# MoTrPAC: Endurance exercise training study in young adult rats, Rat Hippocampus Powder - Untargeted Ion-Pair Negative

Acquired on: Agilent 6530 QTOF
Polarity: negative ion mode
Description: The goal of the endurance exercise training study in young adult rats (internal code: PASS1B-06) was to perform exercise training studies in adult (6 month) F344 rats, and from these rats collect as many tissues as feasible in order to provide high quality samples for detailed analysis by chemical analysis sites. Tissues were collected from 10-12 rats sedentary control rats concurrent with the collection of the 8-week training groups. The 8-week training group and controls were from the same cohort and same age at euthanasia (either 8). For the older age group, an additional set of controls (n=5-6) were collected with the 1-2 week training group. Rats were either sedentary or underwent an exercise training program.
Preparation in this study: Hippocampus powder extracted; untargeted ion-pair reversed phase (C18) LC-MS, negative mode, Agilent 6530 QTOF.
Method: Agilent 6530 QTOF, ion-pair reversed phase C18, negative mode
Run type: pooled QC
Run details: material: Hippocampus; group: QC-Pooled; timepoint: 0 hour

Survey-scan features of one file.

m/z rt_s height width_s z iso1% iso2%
1093.202 928 4.2e3 11 1 33 -
678.398 928 1.6e3 17 - - -
579.191 928 1.1e3 4 - - -
1018.534 928 1.0e3 5 - - -
930.582 928 9.5e2 5 - - -
410.162 928 9.0e2 10 - - -
655.473 929 3.1e3 5 - - -
491.240 929 2.9e3 5 - - -
656.477 929 2.5e3 3 - - -
933.557 929 2.3e3 4 1 79 -
603.439 929 1.7e3 5 - - -
604.443 929 1.2e3 4 - - -
576.217 929 1.1e3 5 - - -
413.290 929 9.1e2 4 - - -
924.250 930 2.8e3 11 - - -
497.188 930 1.7e3 6 - - -
1120.668 930 1.1e3 4 - - -
509.147 930 1.0e3 7 - - -
420.197 930 1.0e3 6 - - -
1049.502 930 9.2e2 11 - - -
769.276 931 3.9e3 6 1 33 -
681.323 931 2.4e3 6 1 29 -
939.233 931 2.0e3 6 - - -
681.371 931 1.8e3 10 - - -
335.220 931 1.7e3 9 - - -
654.368 931 1.1e3 11 - - -
755.412 931 9.1e2 14 - - -
854.254 932 3.7e3 5 - - -
725.323 932 1.7e3 7 - - -
1024.207 932 1.5e3 6 - - -
738.428 932 1.4e3 6 - - -
707.389 932 1.4e3 16 - - -
608.323 932 1.3e3 7 - - -
670.325 932 1.2e3 4 - - -
1109.183 932 1.1e3 7 - - -
1194.162 932 9.2e2 5 - - -
518.286 932 8.7e2 6 - - -
521.261 933 3.0e3 6 - - -
691.218 933 1.4e3 9 - - -
725.393 933 9.5e2 11 - - -
